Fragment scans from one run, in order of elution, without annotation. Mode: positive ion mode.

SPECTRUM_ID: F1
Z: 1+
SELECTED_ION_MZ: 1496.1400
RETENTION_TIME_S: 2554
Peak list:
734.5976 [55]
735.5876 [84]
736.5936 [51]
749.5867 [11]
760.6238 [57]
761.6007 [100]
762.6091 [63]
775.6074 [16]
776.6436 [10]
1437.1323 [12]
$$$$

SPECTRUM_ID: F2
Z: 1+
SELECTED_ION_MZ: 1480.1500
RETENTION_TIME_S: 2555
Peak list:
718.5963 [67]
719.5929 [100]
720.6117 [57]
734.6104 [27]
745.6432 [26]
746.6208 [25]
760.6091 [59]
761.5998 [71]
762.5928 [45]
944.6852 [13]
$$$$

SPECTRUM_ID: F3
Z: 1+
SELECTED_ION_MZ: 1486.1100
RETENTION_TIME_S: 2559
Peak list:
717.9952 [11]
718.6326 [80]
732.7321 [11]
742.6336 [21]
744.5623 [19]
768.6758 [100]
782.7617 [23]
794.6633 [21]
901.7631 [11]
1427.3099 [9]
$$$$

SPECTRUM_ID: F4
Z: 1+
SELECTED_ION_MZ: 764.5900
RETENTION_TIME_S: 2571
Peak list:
184.0727 [100]
185.0764 [43]
186.0771 [43]
187.0806 [10]
$$$$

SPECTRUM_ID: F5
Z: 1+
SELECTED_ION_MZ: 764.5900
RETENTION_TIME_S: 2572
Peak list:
184.0244 [100]
185.0260 [51]
186.0288 [51]
187.0449 [14]
623.5495 [7]
705.5237 [8]
$$$$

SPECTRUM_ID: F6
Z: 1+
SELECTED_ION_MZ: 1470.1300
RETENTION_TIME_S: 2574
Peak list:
734.5873 [51]
735.6086 [100]
736.6058 [60]
748.6100 [9]
749.6055 [18]
750.6921 [8]
918.7778 [5]
919.7626 [5]
1411.1937 [7]
$$$$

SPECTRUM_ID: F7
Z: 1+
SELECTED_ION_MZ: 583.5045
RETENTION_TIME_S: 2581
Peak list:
203.2154 [8]
269.1962 [18]
277.2412 [8]
279.2672 [100]
285.2032 [16]
491.4853 [17]
509.4932 [8]
527.3957 [30]
565.5526 [31]
583.4979 [9]
$$$$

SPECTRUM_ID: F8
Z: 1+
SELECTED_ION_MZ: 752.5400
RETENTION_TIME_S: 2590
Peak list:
362.2686 [25]
364.2515 [73]
365.2550 [100]
366.2417 [49]
388.2888 [49]
389.2933 [33]
390.2771 [65]
391.2767 [100]
392.2714 [58]
734.5632 [68]
$$$$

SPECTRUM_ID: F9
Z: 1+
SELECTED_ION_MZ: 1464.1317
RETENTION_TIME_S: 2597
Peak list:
704.5914 [77]
718.6896 [13]
730.6852 [10]
734.6835 [7]
760.6121 [100]
761.6576 [11]
774.6597 [13]
887.6211 [8]
943.6641 [14]
944.6786 [14]
$$$$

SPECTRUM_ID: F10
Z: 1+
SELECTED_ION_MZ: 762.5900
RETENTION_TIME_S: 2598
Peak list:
184.0536 [100]
185.0546 [28]
186.0659 [11]
$$$$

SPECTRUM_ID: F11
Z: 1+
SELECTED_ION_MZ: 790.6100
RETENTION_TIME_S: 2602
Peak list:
184.0726 [100]
185.0763 [28]
186.0770 [27]
187.0806 [6]
$$$$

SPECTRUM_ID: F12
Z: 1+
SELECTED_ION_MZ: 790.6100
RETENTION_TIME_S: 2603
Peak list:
184.0038 [100]
184.9797 [38]
186.0024 [34]
186.9866 [7]
605.5592 [16]
649.5148 [38]
731.5069 [33]
$$$$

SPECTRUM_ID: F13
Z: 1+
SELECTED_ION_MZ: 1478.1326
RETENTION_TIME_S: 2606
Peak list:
692.6169 [6]
718.6195 [100]
732.6963 [10]
734.5847 [8]
744.6344 [16]
760.6116 [65]
761.7341 [6]
774.7155 [13]
943.7002 [8]
1419.1887 [7]
$$$$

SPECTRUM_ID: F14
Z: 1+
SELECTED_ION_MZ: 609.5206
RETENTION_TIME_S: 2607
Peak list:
261.2305 [5]
277.2106 [8]
279.2454 [100]
305.2625 [21]
311.2067 [6]
355.0818 [35]
517.5299 [7]
535.5860 [6]
553.4023 [12]
591.5520 [32]
$$$$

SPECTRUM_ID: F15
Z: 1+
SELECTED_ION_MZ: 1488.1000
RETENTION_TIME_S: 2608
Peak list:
720.6336 [24]
728.5786 [33]
730.7445 [19]
770.5530 [22]
784.7465 [29]
884.6329 [54]
885.6678 [100]
910.7296 [85]
911.6538 [33]
1429.1378 [19]
$$$$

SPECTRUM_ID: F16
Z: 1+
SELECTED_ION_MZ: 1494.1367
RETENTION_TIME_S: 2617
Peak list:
734.6149 [87]
748.6367 [12]
760.6276 [100]
774.6411 [13]
917.6788 [6]
943.7894 [5]
1435.2080 [5]
$$$$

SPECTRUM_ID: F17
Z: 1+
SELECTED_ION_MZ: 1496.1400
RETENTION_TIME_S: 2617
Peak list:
734.6293 [56]
735.6226 [88]
736.6180 [46]
748.6210 [10]
749.7417 [10]
760.6405 [56]
761.6223 [100]
762.6304 [54]
775.7161 [16]
1437.2781 [10]
$$$$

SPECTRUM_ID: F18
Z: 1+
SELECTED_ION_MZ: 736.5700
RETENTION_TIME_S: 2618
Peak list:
184.0725 [100]
185.0761 [26]
186.0768 [12]
$$$$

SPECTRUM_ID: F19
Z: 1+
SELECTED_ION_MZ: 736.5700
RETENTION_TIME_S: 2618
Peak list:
184.0374 [100]
185.0388 [30]
186.0281 [13]
$$$$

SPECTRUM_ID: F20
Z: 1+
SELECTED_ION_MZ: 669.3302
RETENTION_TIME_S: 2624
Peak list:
277.2076 [9]
295.2394 [90]
339.9388 [29]
652.2400 [100]
$$$$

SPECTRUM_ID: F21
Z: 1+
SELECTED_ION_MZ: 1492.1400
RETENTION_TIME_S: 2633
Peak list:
706.5922 [19]
731.6580 [12]
732.6043 [95]
746.6309 [14]
758.5908 [7]
760.6234 [100]
761.5957 [10]
774.6520 [17]
786.6532 [21]
943.8021 [9]
$$$$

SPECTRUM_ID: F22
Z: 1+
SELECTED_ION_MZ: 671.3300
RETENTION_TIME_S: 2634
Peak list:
295.2691 [60]
296.3012 [17]
297.3109 [29]
340.0695 [4]
341.0255 [4]
342.0481 [21]
654.2860 [100]
$$$$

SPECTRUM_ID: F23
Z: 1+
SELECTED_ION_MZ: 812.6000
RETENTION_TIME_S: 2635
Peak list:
184.0082 [100]
184.9942 [14]
627.5478 [12]
$$$$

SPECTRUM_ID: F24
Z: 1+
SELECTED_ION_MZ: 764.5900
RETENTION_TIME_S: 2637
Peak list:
184.0726 [100]
185.0763 [40]
186.0771 [41]
187.0804 [10]
$$$$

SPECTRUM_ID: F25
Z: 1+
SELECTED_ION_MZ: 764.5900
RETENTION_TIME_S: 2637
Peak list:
184.0121 [100]
185.0070 [50]
186.0213 [47]
187.0292 [14]
623.5226 [16]
705.5977 [6]
$$$$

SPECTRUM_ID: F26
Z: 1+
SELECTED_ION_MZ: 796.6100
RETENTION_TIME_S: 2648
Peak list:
184.0361 [100]
185.0065 [12]
655.5912 [14]
$$$$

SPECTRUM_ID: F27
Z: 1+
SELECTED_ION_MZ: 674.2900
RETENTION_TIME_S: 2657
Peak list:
311.2248 [25]
336.3287 [5]
364.2490 [100]
656.4550 [21]
657.4600 [8]
$$$$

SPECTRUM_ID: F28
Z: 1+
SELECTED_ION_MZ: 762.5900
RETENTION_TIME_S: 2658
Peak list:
184.0726 [100]
185.0762 [25]
186.0770 [10]
$$$$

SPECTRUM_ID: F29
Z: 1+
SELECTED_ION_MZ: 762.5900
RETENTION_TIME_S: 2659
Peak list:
184.0397 [100]
185.0480 [30]
186.0104 [12]
378.2675 [6]
$$$$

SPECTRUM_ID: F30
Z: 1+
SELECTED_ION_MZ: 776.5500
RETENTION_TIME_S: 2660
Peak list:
184.0294 [7]
387.2866 [39]
390.2726 [100]
416.2915 [5]
635.5569 [7]
758.5908 [13]
$$$$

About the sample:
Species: Homo sapiens
MS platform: LTQ Orbitrap Velos
Preparation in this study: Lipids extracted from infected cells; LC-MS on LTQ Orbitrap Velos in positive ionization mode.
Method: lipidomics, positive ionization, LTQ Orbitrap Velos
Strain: 2B4
Material: cells
Time: 60 h post-infection
Dose: MOI 5
Treatment: mock infection
Data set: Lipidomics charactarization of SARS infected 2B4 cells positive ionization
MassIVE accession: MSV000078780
